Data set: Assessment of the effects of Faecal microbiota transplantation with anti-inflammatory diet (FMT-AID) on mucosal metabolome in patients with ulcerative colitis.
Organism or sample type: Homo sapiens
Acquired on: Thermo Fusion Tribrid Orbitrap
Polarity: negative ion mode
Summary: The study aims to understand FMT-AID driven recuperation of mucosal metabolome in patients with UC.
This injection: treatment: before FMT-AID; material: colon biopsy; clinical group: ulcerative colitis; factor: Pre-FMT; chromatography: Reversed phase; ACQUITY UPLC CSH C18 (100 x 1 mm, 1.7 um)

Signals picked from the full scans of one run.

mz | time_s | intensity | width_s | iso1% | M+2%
380.182 | 425 | 1.7e4 | 9 | - | -
241.065 | 425 | 1.4e4 | 14 | - | -
190.051 | 425 | 1.3e4 | 9 | - | -
326.172 | 425 | 1.2e4 | 12 | - | -
383.230 | 425 | 1.1e4 | 16 | - | -
496.242 | 425 | 1.0e4 | 9 | - | -
299.924 | 425 | 9.9e3 | 201 | - | -
320.162 | 425 | 9.6e3 | 12 | - | -
183.066 | 425 | 8.0e3 | 27 | - | -
168.981 | 425 | 7.4e3 | 12 | - | -
84.990 | 425 | 6.5e3 | 21 | - | -
309.107 | 427 | 8.2e4 | 7 | - | -
615.347 | 427 | 4.8e4 | 7 | - | -
91.013 | 427 | 4.8e4 | 12 | - | -
304.115 | 427 | 2.5e4 | 9 | - | -
277.096 | 427 | 2.4e4 | 9 | - | -
341.045 | 427 | 2.3e4 | 9 | - | -
209.046 | 427 | 1.9e4 | 11 | - | -
403.202 | 427 | 1.4e4 | 7 | - | -
639.337 | 427 | 1.3e4 | 7 | - | -
238.932 | 427 | 1.2e4 | 91 | - | -
305.018 | 427 | 1.0e4 | 80 | - | -
233.007 | 427 | 9.7e3 | 23 | - | -
414.236 | 427 | 7.9e3 | 7 | - | -
230.956 | 429 | 5.8e4 | 176 | - | -
517.198 | 429 | 4.4e4 | 7 | - | -
606.253 | 429 | 3.8e4 | 9 | - | -
731.833 | 429 | 3.3e4 | 12 | 77 | -
401.241 | 429 | 2.8e4 | 11 | - | -
602.316 | 429 | 2.5e4 | 7 | - | -
350.172 | 429 | 2.5e4 | 11 | - | -
609.253 | 429 | 1.4e4 | 7 | - | -
544.278 | 429 | 1.3e4 | 7 | - | -
712.405 | 429 | 1.3e4 | 7 | - | -
366.180 | 429 | 1.0e4 | 7 | - | -
211.918 | 429 | 1.0e4 | 162 | - | -
237.062 | 429 | 8.1e3 | 62 | - | -
116.942 | 429 | 7.2e3 | 46 | - | -
586.252 | 431 | 9.2e4 | 5 | - | -
421.137 | 431 | 5.2e4 | 7 | - | -
334.177 | 431 | 4.5e4 | 9 | - | -
514.288 | 431 | 4.3e4 | 9 | - | -
378.167 | 431 | 3.0e4 | 7 | - | -
375.131 | 431 | 2.2e4 | 7 | - | -
394.198 | 431 | 1.6e4 | 7 | - | -
91.014 | 431 | 1.6e4 | 23 | - | -
181.992 | 431 | 1.3e4 | 84 | - | -
222.950 | 431 | 9.8e3 | 28 | - | -
517.179 | 431 | 6.3e3 | 12 | - | -
791.432 | 433 | 5.8e4 | 9 | 54 | -
370.162 | 433 | 3.3e4 | 9 | - | -
517.263 | 433 | 2.5e4 | 7 | - | -
694.822 | 433 | 2.3e4 | 7 | 86 | -
112.999 | 433 | 1.7e4 | 32 | - | -
193.014 | 433 | 1.4e4 | 59 | - | -
681.235 | 433 | 1.3e4 | 18 | - | -
204.067 | 433 | 6.4e3 | 18 | - | -
392.183 | 434 | 3.5e4 | 7 | - | -
872.402 | 434 | 3.3e4 | 7 | - | -
560.258 | 434 | 2.5e4 | 5 | - | -
401.204 | 434 | 2.1e4 | 11 | - | -
243.135 | 434 | 2.0e4 | 12 | - | -
628.345 | 434 | 1.9e4 | 7 | 77 | -
587.305 | 434 | 1.4e4 | 12 | - | -
679.259 | 434 | 1.4e4 | 7 | - | -
257.103 | 434 | 1.2e4 | 9 | - | -
193.952 | 434 | 1.1e4 | 176 | - | -
530.247 | 434 | 1.0e4 | 7 | - | -
684.322 | 434 | 1.0e4 | 9 | - | -
484.278 | 434 | 6.7e3 | 11 | - | -
144.045 | 436 | 1.1e5 | 20 | - | -
735.380 | 436 | 5.2e4 | 7 | 81 | -
91.013 | 436 | 4.6e4 | 21 | - | -
293.115 | 436 | 4.2e4 | 9 | - | -
364.188 | 436 | 3.2e4 | 11 | - | -
504.229 | 436 | 2.9e4 | 9 | - | -
145.050 | 436 | 2.4e4 | 37 | - | -
443.263 | 436 | 2.1e4 | 9 | - | -
438.567 | 436 | 1.8e4 | 100 | - | -
496.278 | 436 | 1.6e4 | 12 | - | -
199.059 | 436 | 1.1e4 | 9 | - | -
478.267 | 436 | 1.1e4 | 9 | - | -
112.051 | 436 | 1.1e4 | 94 | - | -
221.010 | 436 | 8.4e3 | 41 | - | -
460.088 | 436 | 7.3e3 | 12 | - | -
240.081 | 436 | 6.4e3 | 25 | - | -
559.310 | 438 | 9.4e4 | 9 | 23 | -
502.252 | 438 | 3.8e4 | 9 | - | -
486.257 | 438 | 3.0e4 | 9 | - | -
458.262 | 438 | 2.7e4 | 11 | - | -
528.229 | 438 | 2.6e4 | 9 | - | -
559.226 | 438 | 1.5e4 | 7 | - | -
541.299 | 438 | 1.4e4 | 18 | - | -
325.537 | 438 | 8.5e3 | 25 | - | -
328.224 | 440 | 1.1e5 | 11 | 16 | -
718.340 | 440 | 1.0e5 | 9 | 34 | -
186.077 | 440 | 7.0e4 | 23 | - | -
598.321 | 440 | 6.4e4 | 11 | 26 | -
786.328 | 440 | 1.8e4 | 7 | - | -
780.310 | 440 | 1.7e4 | 5 | - | -
746.338 | 440 | 1.2e4 | 11 | - | -
448.146 | 440 | 8.3e3 | 30 | - | -
701.300 | 441 | 7.7e4 | 9 | 29 | -
744.390 | 441 | 6.8e4 | 11 | 32 | -
77.373 | 441 | 4.3e4 | 9 | - | -
429.236 | 441 | 2.1e4 | 20 | - | -
444.247 | 441 | 1.8e4 | 9 | - | -
568.310 | 441 | 1.7e4 | 9 | - | -
615.300 | 441 | 1.7e4 | 16 | - | -
786.400 | 441 | 1.5e4 | 7 | - | -
390.171 | 441 | 1.2e4 | 7 | - | -
492.283 | 441 | 9.0e3 | 9 | - | -
528.268 | 443 | 9.1e4 | 9 | 27 | -
745.898 | 443 | 6.5e4 | 7 | 87 | -
175.984 | 443 | 5.6e4 | 14 | - | -
314.209 | 443 | 4.7e4 | 9 | - | -
516.304 | 443 | 3.5e4 | 9 | - | -
754.843 | 443 | 3.3e4 | 7 | 70 | -
776.385 | 443 | 3.1e4 | 7 | 46 | -
837.365 | 443 | 2.3e4 | 7 | - | -
556.263 | 443 | 1.7e4 | 7 | - | -
455.251 | 443 | 1.7e4 | 14 | - | -
475.220 | 443 | 1.6e4 | 9 | - | -
142.087 | 443 | 1.6e4 | 21 | - | -
487.241 | 443 | 1.2e4 | 9 | - | -
131.995 | 443 | 9.8e3 | 11 | - | -
443.251 | 443 | 9.8e3 | 16 | - | -
225.113 | 443 | 9.6e3 | 25 | - | -
458.078 | 443 | 9.5e3 | 91 | - | -
358.177 | 443 | 9.0e3 | 18 | - | -
167.035 | 443 | 7.1e3 | 46 | - | -
845.887 | 445 | 1.2e5 | 7 | 93 | -
391.199 | 445 | 1.1e5 | 9 | 20 | -
436.173 | 445 | 8.7e4 | 9 | 20 | -
506.189 | 445 | 4.3e4 | 11 | 28 | -
202.996 | 445 | 3.6e4 | 12 | - | -
321.095 | 445 | 2.9e4 | 7 | - | -
857.475 | 445 | 2.0e4 | 7 | - | -
277.156 | 445 | 1.8e4 | 14 | - | -
203.093 | 445 | 1.5e4 | 16 | - | -
287.973 | 445 | 9.1e3 | 7 | - | -
113.061 | 445 | 7.2e3 | 30 | - | -
169.051 | 445 | 7.0e3 | 41 | - | -
659.363 | 447 | 7.9e4 | 7 | - | -
208.062 | 447 | 7.9e4 | 9 | - | -
392.165 | 447 | 5.7e4 | 7 | - | -
854.427 | 447 | 4.6e4 | 9 | - | -
372.214 | 447 | 4.1e4 | 9 | - | -
537.184 | 447 | 1.9e4 | 12 | - | -
558.279 | 447 | 1.5e4 | 7 | - | -
155.035 | 447 | 9.1e3 | 57 | - | -
512.273 | 447 | 8.1e3 | 30 | - | -
472.242 | 447 | 7.2e3 | 11 | - | -
514.894 | 447 | 7.0e3 | 14 | - | -
101.941 | 447 | 6.5e3 | 11 | - | -
186.114 | 449 | 9.3e4 | 11 | - | -
172.098 | 449 | 3.9e4 | 11 | - | -
440.252 | 449 | 3.8e4 | 11 | - | -
558.261 | 449 | 3.5e4 | 11 | - | -
383.230 | 449 | 3.4e4 | 12 | - | -
803.396 | 449 | 1.8e4 | 9 | - | -
360.197 | 449 | 1.4e4 | 11 | - | -
445.231 | 449 | 1.2e4 | 7 | - | -
643.301 | 449 | 1.1e4 | 7 | - | -
463.220 | 449 | 1.1e4 | 7 | - | -
473.189 | 449 | 1.1e4 | 11 | - | -
500.273 | 449 | 8.2e3 | 18 | - | -
85.029 | 449 | 7.3e3 | 32 | - | -
555.315 | 449 | 7.1e3 | 7 | - | -
459.246 | 450 | 7.4e4 | 9 | 21 | -
90.994 | 450 | 4.5e4 | 34 | - | -
797.406 | 450 | 3.4e4 | 7 | - | -
507.217 | 450 | 3.3e4 | 7 | - | -
529.263 | 450 | 3.0e4 | 7 | - | -
413.277 | 450 | 2.6e4 | 7 | - | -
441.236 | 450 | 1.8e4 | 7 | - | -
385.246 | 450 | 1.7e4 | 25 | - | -
174.056 | 450 | 1.4e4 | 21 | - | -
423.262 | 450 | 1.2e4 | 9 | - | -
227.129 | 450 | 8.3e3 | 18 | - | -
484.278 | 450 | 7.8e3 | 11 | - | -
473.225 | 452 | 1.2e5 | 7 | 19 | -
340.224 | 452 | 5.0e4 | 11 | - | -
319.096 | 452 | 4.6e4 | 7 | - | -
91.001 | 452 | 3.4e4 | 16 | - | -
492.210 | 452 | 3.3e4 | 9 | - | -
194.906 | 452 | 2.7e4 | 167 | - | -
372.178 | 452 | 2.1e4 | 9 | - | -
472.278 | 452 | 1.7e4 | 9 | - | -
542.284 | 452 | 1.6e4 | 11 | - | -
343.091 | 452 | 1.2e4 | 7 | - | -
526.289 | 452 | 7.4e3 | 18 | - | -
314.115 | 454 | 7.1e4 | 9 | - | -
605.331 | 454 | 6.4e4 | 9 | - | -
300.193 | 454 | 3.7e4 | 16 | - | -
543.278 | 454 | 3.4e4 | 9 | - | -
413.241 | 454 | 1.6e4 | 16 | - | -
577.757 | 454 | 1.6e4 | 7 | - | -
362.209 | 454 | 1.5e4 | 7 | - | -
346.115 | 454 | 1.2e4 | 12 | - | -
